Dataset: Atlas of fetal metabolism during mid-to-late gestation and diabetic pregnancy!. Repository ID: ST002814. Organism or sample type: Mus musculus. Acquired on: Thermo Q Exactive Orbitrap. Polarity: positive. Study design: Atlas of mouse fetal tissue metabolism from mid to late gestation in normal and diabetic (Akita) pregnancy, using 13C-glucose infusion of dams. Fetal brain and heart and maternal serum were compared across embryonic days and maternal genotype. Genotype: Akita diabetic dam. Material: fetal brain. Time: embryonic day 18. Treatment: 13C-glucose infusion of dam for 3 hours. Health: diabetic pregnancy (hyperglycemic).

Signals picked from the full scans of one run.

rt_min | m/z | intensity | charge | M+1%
4.09 | 132.101 | 1.3e5 | - | -
4.09 | 245.076 | 9.3e4 | 1 | 15
4.09 | 212.175 | 8.8e4 | - | -
4.09 | 113.035 | 6.7e4 | - | -
4.09 | 330.058 | 5.9e4 | - | -
4.09 | 227.138 | 5.1e4 | - | -
4.09 | 212.108 | 3.4e4 | - | -
4.09 | 212.117 | 3.0e4 | - | -
4.09 | 267.058 | 2.7e4 | - | -
4.09 | 329.083 | 2.5e4 | - | -
4.09 | 164.074 | 2.3e4 | - | -
4.09 | 150.076 | 2.1e4 | - | -
4.09 | 180.032 | 2.1e4 | - | -
4.09 | 301.138 | 2.0e4 | - | -
4.09 | 339.140 | 1.8e4 | - | -
4.09 | 374.104 | 1.8e4 | - | -
4.09 | 362.084 | 1.5e4 | - | -
4.09 | 289.175 | 1.4e4 | - | -
4.09 | 198.123 | 1.3e4 | - | -
4.09 | 104.099 | 1.2e4 | - | -
4.09 | 171.172 | 1.1e4 | - | -
4.09 | 231.169 | 1.0e4 | - | -
4.14 | 478.145 | 8.6e4 | - | -
4.14 | 252.124 | 4.0e4 | - | -
4.14 | 212.053 | 3.3e4 | - | -
4.14 | 189.073 | 2.4e4 | - | -
4.14 | 302.158 | 2.3e4 | - | -
4.14 | 255.133 | 1.7e4 | - | -
4.14 | 183.068 | 1.5e4 | - | -
4.14 | 104.082 | 1.3e4 | - | -
4.20 | 119.070 | 4.9e4 | - | -
4.20 | 176.091 | 4.1e4 | - | -
4.20 | 269.073 | 3.9e4 | - | -
4.20 | 258.080 | 3.6e4 | - | -
4.20 | 271.139 | 2.9e4 | - | -
4.20 | 159.062 | 2.7e4 | - | -
4.20 | 480.160 | 2.4e4 | - | -
4.20 | 139.097 | 2.2e4 | - | -
4.20 | 289.039 | 2.0e4 | - | -
4.20 | 320.095 | 2.0e4 | - | -
4.20 | 232.128 | 1.7e4 | - | -
4.20 | 101.060 | 1.3e4 | - | -
4.25 | 250.104 | 7.5e4 | - | -
4.25 | 254.139 | 3.6e4 | - | -
4.25 | 208.098 | 3.3e4 | - | -
4.25 | 601.332 | 2.9e4 | - | -
4.25 | 171.137 | 2.5e4 | - | -
4.25 | 194.047 | 1.8e4 | - | -
4.25 | 182.103 | 1.8e4 | - | -
4.25 | 231.107 | 1.5e4 | - | -
4.30 | 137.003 | 1.0e5 | - | -
4.30 | 212.012 | 9.4e4 | - | -
4.30 | 137.029 | 9.2e4 | - | -
4.30 | 148.096 | 7.7e4 | - | -
4.30 | 137.040 | 7.5e4 | - | -
4.30 | 158.081 | 6.8e4 | - | -
4.30 | 247.091 | 3.5e4 | - | -
4.30 | 362.119 | 3.3e4 | - | -
4.30 | 275.159 | 2.8e4 | - | -
4.30 | 137.038 | 2.8e4 | - | -
4.30 | 350.143 | 2.6e4 | - | -
4.30 | 137.058 | 2.4e4 | - | -
4.30 | 200.127 | 2.2e4 | - | -
4.30 | 137.032 | 2.1e4 | - | -
4.30 | 249.089 | 1.5e4 | - | -
4.30 | 110.071 | 1.4e4 | - | -
4.30 | 117.070 | 1.1e4 | - | -
4.35 | 138.042 | 1.8e5 | - | -
4.35 | 193.094 | 1.2e5 | - | -
4.35 | 200.237 | 1.2e5 | 1 | 16
4.35 | 212.128 | 1.2e5 | - | -
4.35 | 133.099 | 9.8e4 | - | -
4.35 | 273.083 | 7.4e4 | - | -
4.35 | 212.111 | 6.9e4 | - | -
4.35 | 154.072 | 5.5e4 | - | -
4.35 | 129.102 | 4.5e4 | - | -
4.35 | 233.112 | 4.3e4 | - | -
4.35 | 268.174 | 4.2e4 | - | -
4.35 | 118.050 | 3.6e4 | - | -
4.35 | 144.055 | 3.0e4 | - | -
4.35 | 253.128 | 2.5e4 | - | -
4.35 | 380.190 | 2.4e4 | - | -
4.35 | 184.059 | 2.3e4 | - | -
4.35 | 119.035 | 2.0e4 | - | -
4.35 | 210.113 | 1.9e4 | - | -
4.35 | 438.195 | 1.8e4 | - | -
4.35 | 312.128 | 1.7e4 | - | -
4.35 | 225.134 | 1.5e4 | - | -
4.35 | 171.053 | 1.3e4 | - | -
4.35 | 241.105 | 1.3e4 | - | -
4.35 | 216.066 | 1.2e4 | - | -
4.41 | 137.026 | 1.0e5 | - | -
4.41 | 267.133 | 9.3e4 | - | -
4.41 | 307.150 | 8.1e4 | - | -
4.41 | 204.085 | 6.7e4 | - | -
4.41 | 137.050 | 5.1e4 | - | -
4.41 | 188.091 | 4.5e4 | - | -
4.41 | 269.136 | 4.1e4 | - | -
4.41 | 173.128 | 3.7e4 | - | -
4.41 | 176.065 | 3.5e4 | - | -
4.41 | 401.246 | 2.9e4 | - | -
4.41 | 137.067 | 2.5e4 | - | -
4.41 | 157.060 | 2.2e4 | - | -
4.41 | 137.036 | 2.2e4 | - | -
4.41 | 290.268 | 2.1e4 | - | -
4.41 | 170.081 | 1.9e4 | - | -
4.41 | 413.372 | 1.7e4 | - | -
4.41 | 173.092 | 1.4e4 | - | -
4.41 | 99.055 | 1.3e4 | - | -
4.46 | 231.073 | 1.7e5 | 1 | 10
4.46 | 192.065 | 1.5e5 | 1 | 15
4.46 | 345.129 | 1.4e5 | 1 | 16
4.46 | 350.191 | 1.0e5 | 1 | 29
4.46 | 198.087 | 8.3e4 | - | -
4.46 | 186.087 | 5.9e4 | - | -
4.46 | 165.086 | 5.8e4 | - | -
4.46 | 136.075 | 4.7e4 | - | -
4.46 | 420.178 | 4.4e4 | - | -
4.46 | 161.092 | 4.3e4 | - | -
4.46 | 85.028 | 4.0e4 | - | -
4.46 | 324.128 | 3.6e4 | - | -
4.46 | 322.159 | 3.2e4 | - | -
4.46 | 257.052 | 3.2e4 | - | -
4.46 | 243.169 | 2.7e4 | - | -
4.46 | 210.079 | 2.7e4 | - | -
4.46 | 200.054 | 2.6e4 | - | -
4.46 | 353.201 | 2.6e4 | - | -
4.46 | 168.076 | 2.4e4 | - | -
4.46 | 174.054 | 2.3e4 | - | -
4.46 | 370.114 | 2.0e4 | - | -
4.46 | 394.187 | 1.9e4 | - | -
4.46 | 247.047 | 1.7e4 | - | -
4.46 | 351.211 | 1.5e4 | - | -
4.46 | 137.132 | 1.4e4 | - | -
4.52 | 241.078 | 1.9e5 | 1 | 26
4.52 | 130.050 | 1.6e5 | 1 | 14
4.52 | 132.143 | 8.7e4 | - | -
4.52 | 197.078 | 6.9e4 | - | -
4.52 | 132.112 | 6.5e4 | - | -
4.52 | 244.089 | 6.0e4 | - | -
4.52 | 204.104 | 3.5e4 | - | -
4.52 | 300.119 | 2.8e4 | - | -
4.52 | 144.084 | 2.8e4 | - | -
4.52 | 342.310 | 2.6e4 | - | -
4.52 | 373.163 | 1.9e4 | - | -
4.52 | 326.180 | 1.8e4 | - | -
4.52 | 321.041 | 1.8e4 | - | -
4.52 | 209.124 | 1.1e4 | - | -
4.57 | 295.065 | 1.7e5 | 1 | 12
4.57 | 204.132 | 1.6e5 | - | -
4.57 | 204.044 | 1.6e5 | - | -
4.57 | 217.068 | 1.3e5 | 1 | 9
4.57 | 204.114 | 1.2e5 | - | -
4.57 | 132.108 | 9.1e4 | - | -
4.57 | 204.135 | 7.2e4 | - | -
4.57 | 190.082 | 6.9e4 | - | -
4.57 | 200.175 | 6.5e4 | - | -
4.57 | 364.135 | 5.0e4 | - | -
4.57 | 204.143 | 4.5e4 | - | -
4.57 | 121.036 | 4.3e4 | - | -
4.57 | 204.163 | 4.2e4 | - | -
4.57 | 206.139 | 4.1e4 | - | -
4.57 | 152.070 | 3.3e4 | - | -
4.57 | 206.050 | 3.2e4 | - | -
4.57 | 204.138 | 2.6e4 | - | -
4.57 | 444.268 | 1.9e4 | - | -
4.57 | 258.094 | 1.9e4 | - | -
4.57 | 169.133 | 1.7e4 | - | -
4.62 | 132.106 | 1.5e5 | - | -
4.62 | 102.066 | 9.8e4 | - | -
4.62 | 187.107 | 9.7e4 | - | -
4.62 | 122.069 | 7.5e4 | - | -
4.62 | 514.310 | 5.4e4 | 1 | 33
4.62 | 413.140 | 5.2e4 | - | -
4.62 | 145.049 | 4.1e4 | - | -
4.62 | 206.137 | 2.9e4 | - | -
4.62 | 366.210 | 2.7e4 | - | -
4.62 | 388.133 | 1.6e4 | - | -
4.62 | 120.077 | 1.6e4 | - | -
4.67 | 204.112 | 1.9e5 | - | -
4.67 | 164.091 | 8.1e4 | - | -
4.67 | 205.120 | 6.9e4 | - | -
4.67 | 85.028 | 6.8e4 | - | -
4.67 | 204.081 | 5.1e4 | - | -
4.67 | 121.107 | 4.3e4 | - | -
4.67 | 174.112 | 4.3e4 | - | -
4.67 | 204.099 | 3.2e4 | - | -
4.67 | 347.106 | 2.1e4 | - | -
4.67 | 449.222 | 1.3e4 | - | -
4.67 | 263.195 | 1.3e4 | - | -
4.72 | 204.199 | 1.9e5 | 1 | 14
4.72 | 370.232 | 1.6e5 | 1 | 20
4.72 | 132.063 | 1.6e5 | - | -
4.72 | 204.092 | 1.5e5 | - | -
4.72 | 118.050 | 9.9e4 | - | -
4.72 | 186.112 | 7.2e4 | - | -
4.72 | 134.108 | 7.1e4 | - | -
4.72 | 132.092 | 5.7e4 | - | -
4.72 | 133.107 | 5.6e4 | - | -
4.72 | 204.104 | 4.2e4 | - | -
4.72 | 227.042 | 3.5e4 | - | -
4.72 | 127.123 | 2.3e4 | - | -
4.72 | 312.110 | 2.1e4 | - | -
4.72 | 325.178 | 1.9e4 | - | -
4.72 | 392.147 | 1.8e4 | - | -
4.72 | 446.068 | 1.8e4 | - | -
4.72 | 471.204 | 1.2e4 | - | -
4.72 | 505.219 | 1.2e4 | - | -
4.78 | 150.010 | 1.7e5 | - | -
4.78 | 320.180 | 1.5e5 | 1 | 19
4.78 | 150.077 | 1.1e5 | - | -
4.78 | 202.118 | 8.5e4 | - | -
4.78 | 150.050 | 6.3e4 | - | -
4.78 | 118.096 | 6.1e4 | - | -
4.78 | 118.077 | 5.8e4 | - | -
4.78 | 132.124 | 5.3e4 | - | -
4.78 | 217.117 | 5.2e4 | - | -
4.78 | 427.107 | 3.6e4 | - | -
4.78 | 121.057 | 2.7e4 | - | -
4.78 | 132.077 | 2.4e4 | - | -
4.78 | 205.135 | 2.2e4 | - | -
4.78 | 205.047 | 2.1e4 | - | -
4.78 | 252.161 | 1.9e4 | - | -
4.78 | 405.157 | 1.9e4 | - | -
4.78 | 204.167 | 1.5e4 | - | -
4.83 | 150.038 | 1.7e5 | - | -
4.83 | 204.201 | 1.5e5 | 1 | 17
4.83 | 119.083 | 1.5e5 | - | -
4.83 | 132.119 | 1.3e5 | - | -
4.83 | 118.068 | 1.2e5 | - | -
4.83 | 118.080 | 9.7e4 | - | -
4.83 | 338.136 | 9.7e4 | - | -
4.83 | 118.079 | 8.8e4 | - | -
4.83 | 150.033 | 6.6e4 | - | -
4.83 | 388.188 | 6.6e4 | - | -
4.83 | 194.022 | 5.7e4 | - | -
4.83 | 172.040 | 5.7e4 | - | -
4.83 | 209.068 | 4.9e4 | - | -
4.83 | 150.048 | 4.9e4 | - | -
4.83 | 150.070 | 4.4e4 | - | -
4.83 | 204.149 | 3.9e4 | - | -
4.83 | 368.147 | 3.7e4 | - | -
4.83 | 204.158 | 3.6e4 | - | -
4.83 | 280.138 | 3.1e4 | - | -
4.83 | 176.139 | 2.8e4 | - | -
4.83 | 236.112 | 2.7e4 | - | -
4.83 | 227.113 | 2.5e4 | - | -
4.83 | 234.982 | 2.2e4 | - | -
4.83 | 302.206 | 1.9e4 | - | -
4.83 | 270.084 | 1.8e4 | - | -
4.83 | 184.063 | 1.6e4 | - | -
4.83 | 277.094 | 1.4e4 | - | -
4.88 | 307.043 | 1.8e5 | 1 | 13
4.88 | 418.137 | 1.8e5 | 1 | 23
4.88 | 400.181 | 1.3e5 | 1 | 16
4.88 | 102.055 | 5.1e4 | - | -
4.88 | 235.164 | 4.3e4 | - | -
4.88 | 416.026 | 2.6e4 | - | -
4.88 | 271.093 | 2.4e4 | - | -
4.88 | 439.192 | 1.5e4 | - | -
4.88 | 74.097 | 1.5e4 | - | -
4.93 | 118.095 | 9.3e4 | - | -
4.93 | 341.134 | 9.0e4 | - | -
4.93 | 118.093 | 5.3e4 | - | -
4.93 | 227.063 | 5.2e4 | - | -
4.93 | 172.060 | 5.0e4 | - | -
4.93 | 150.046 | 3.3e4 | - | -
4.93 | 150.035 | 3.3e4 | - | -
4.93 | 310.175 | 2.8e4 | - | -
4.93 | 205.017 | 2.7e4 | - | -
4.93 | 532.266 | 2.6e4 | - | -
4.98 | 243.052 | 1.8e5 | 1 | 19
4.98 | 213.123 | 1.6e5 | - | -
4.98 | 119.016 | 9.1e4 | - | -
4.98 | 136.042 | 9.0e4 | - | -
4.98 | 205.105 | 5.4e4 | - | -
4.98 | 393.176 | 4.2e4 | - | -
4.98 | 249.060 | 4.1e4 | - | -
4.98 | 354.147 | 4.0e4 | - | -
5.03 | 159.091 | 1.2e5 | - | -
5.03 | 150.065 | 1.2e5 | - | -
5.03 | 132.081 | 9.3e4 | - | -
5.03 | 205.174 | 8.4e4 | - | -
5.03 | 218.113 | 6.9e4 | - | -
5.03 | 205.066 | 5.9e4 | - | -
5.03 | 375.201 | 5.9e4 | - | -
5.03 | 206.094 | 5.5e4 | - | -
5.03 | 179.063 | 2.9e4 | - | -
5.03 | 176.128 | 2.7e4 | - | -
5.03 | 354.131 | 2.0e4 | - | -
5.03 | 188.042 | 2.0e4 | - | -
5.03 | 317.153 | 1.7e4 | - | -
5.03 | 189.067 | 1.6e4 | - | -
5.03 | 117.056 | 1.5e4 | - | -
5.09 | 144.080 | 1.6e5 | 1 | 12
5.09 | 372.150 | 9.5e4 | - | -
5.09 | 132.065 | 8.6e4 | - | -
5.09 | 170.059 | 7.5e4 | - | -
5.09 | 118.065 | 7.4e4 | - | -
5.09 | 308.159 | 6.5e4 | - | -
5.09 | 201.086 | 3.5e4 | - | -
5.09 | 106.050 | 3.0e4 | - | -
5.09 | 336.175 | 2.8e4 | - | -
5.09 | 143.072 | 2.7e4 | - | -
5.09 | 456.102 | 2.4e4 | - | -
5.09 | 142.065 | 2.1e4 | - | -
5.09 | 151.111 | 1.8e4 | - | -
5.09 | 180.159 | 1.5e4 | - | -
5.09 | 208.091 | 1.2e4 | - | -
5.14 | 118.121 | 1.4e5 | - | -
5.14 | 150.108 | 8.3e4 | - | -
5.14 | 205.019 | 7.0e4 | - | -
5.14 | 147.076 | 5.9e4 | - | -
5.14 | 261.083 | 5.0e4 | - | -
5.14 | 443.227 | 4.8e4 | - | -
5.14 | 205.118 | 4.5e4 | - | -
5.14 | 138.071 | 4.0e4 | - | -
5.14 | 182.048 | 3.3e4 | - | -
5.14 | 428.079 | 3.2e4 | - | -
5.14 | 257.123 | 2.2e4 | - | -
5.14 | 188.098 | 2.2e4 | - | -
5.14 | 159.076 | 1.9e4 | - | -
5.14 | 160.075 | 1.7e4 | - | -
5.14 | 188.003 | 1.7e4 | - | -
5.19 | 245.160 | 1.3e5 | - | -
5.19 | 212.105 | 1.2e5 | - | -
5.19 | 258.107 | 9.5e4 | - | -
5.19 | 232.117 | 8.0e4 | - | -
5.19 | 114.055 | 7.5e4 | - | -
5.19 | 245.015 | 6.7e4 | - | -
5.19 | 483.118 | 6.3e4 | - | -
5.19 | 191.054 | 6.2e4 | - | -
5.19 | 266.101 | 5.6e4 | - | -
5.19 | 201.129 | 4.4e4 | - | -
5.19 | 509.114 | 4.3e4 | - | -
5.19 | 261.180 | 4.1e4 | - | -
5.19 | 135.121 | 3.5e4 | - | -
5.19 | 150.040 | 3.4e4 | - | -
5.19 | 509.040 | 3.0e4 | - | -
5.19 | 129.066 | 2.5e4 | - | -
5.19 | 132.087 | 2.0e4 | - | -
5.19 | 301.149 | 2.0e4 | - | -
5.19 | 74.024 | 1.9e4 | - | -
5.19 | 587.091 | 1.8e4 | - | -
5.24 | 239.007 | 1.1e5 | - | -
5.24 | 261.143 | 7.6e4 | - | -
5.24 | 327.007 | 7.3e4 | - | -
5.24 | 645.104 | 7.0e4 | - | -
5.24 | 199.063 | 6.5e4 | - | -
5.24 | 431.063 | 4.7e4 | - | -
5.24 | 322.051 | 4.6e4 | - | -
5.24 | 138.037 | 3.9e4 | - | -
5.24 | 501.054 | 3.6e4 | - | -
5.24 | 412.138 | 3.6e4 | - | -
5.24 | 382.091 | 3.5e4 | - | -
5.24 | 527.051 | 3.4e4 | - | -
5.24 | 410.122 | 3.4e4 | - | -
5.24 | 138.060 | 3.2e4 | - | -
5.24 | 295.128 | 2.7e4 | - | -
5.24 | 230.101 | 2.6e4 | - | -
5.24 | 623.121 | 2.5e4 | - | -
5.24 | 101.060 | 2.5e4 | - | -
5.24 | 287.014 | 2.5e4 | - | -
5.24 | 426.185 | 2.5e4 | - | -
5.24 | 439.051 | 2.3e4 | - | -
5.24 | 450.094 | 2.3e4 | - | -
5.24 | 165.031 | 2.3e4 | - | -
5.24 | 208.081 | 2.0e4 | - | -
5.24 | 631.106 | 2.0e4 | - | -
5.24 | 290.149 | 1.9e4 | - | -
5.24 | 653.089 | 1.8e4 | - | -
5.24 | 420.196 | 1.7e4 | - | -
5.30 | 348.140 | 1.5e5 | - | -
5.30 | 212.127 | 1.5e5 | - | -
5.30 | 256.164 | 1.0e5 | - | -
5.30 | 279.028 | 9.5e4 | - | -
5.30 | 371.156 | 9.4e4 | - | -
5.30 | 445.059 | 8.5e4 | - | -
5.30 | 512.171 | 6.0e4 | - | -
5.30 | 201.082 | 5.8e4 | - | -
5.30 | 232.094 | 5.4e4 | - | -
5.30 | 119.070 | 5.1e4 | - | -
5.30 | 201.124 | 3.9e4 | - | -
5.30 | 656.146 | 3.8e4 | - | -
5.30 | 215.138 | 3.8e4 | - | -
5.30 | 409.081 | 3.7e4 | - | -
5.30 | 380.129 | 3.7e4 | - | -
5.30 | 244.075 | 3.1e4 | - | -
5.30 | 512.097 | 2.6e4 | - | -
5.30 | 197.058 | 2.5e4 | - | -
5.30 | 667.085 | 2.3e4 | - | -
5.30 | 186.123 | 2.2e4 | - | -
5.30 | 325.159 | 2.0e4 | - | -
5.30 | 82.989 | 1.8e4 | - | -
5.30 | 146.027 | 1.5e4 | - | -
5.35 | 217.154 | 1.2e5 | - | -
5.35 | 162.112 | 8.5e4 | - | -
5.35 | 301.010 | 7.1e4 | - | -
5.35 | 466.118 | 5.7e4 | - | -
5.35 | 448.181 | 5.5e4 | - | -
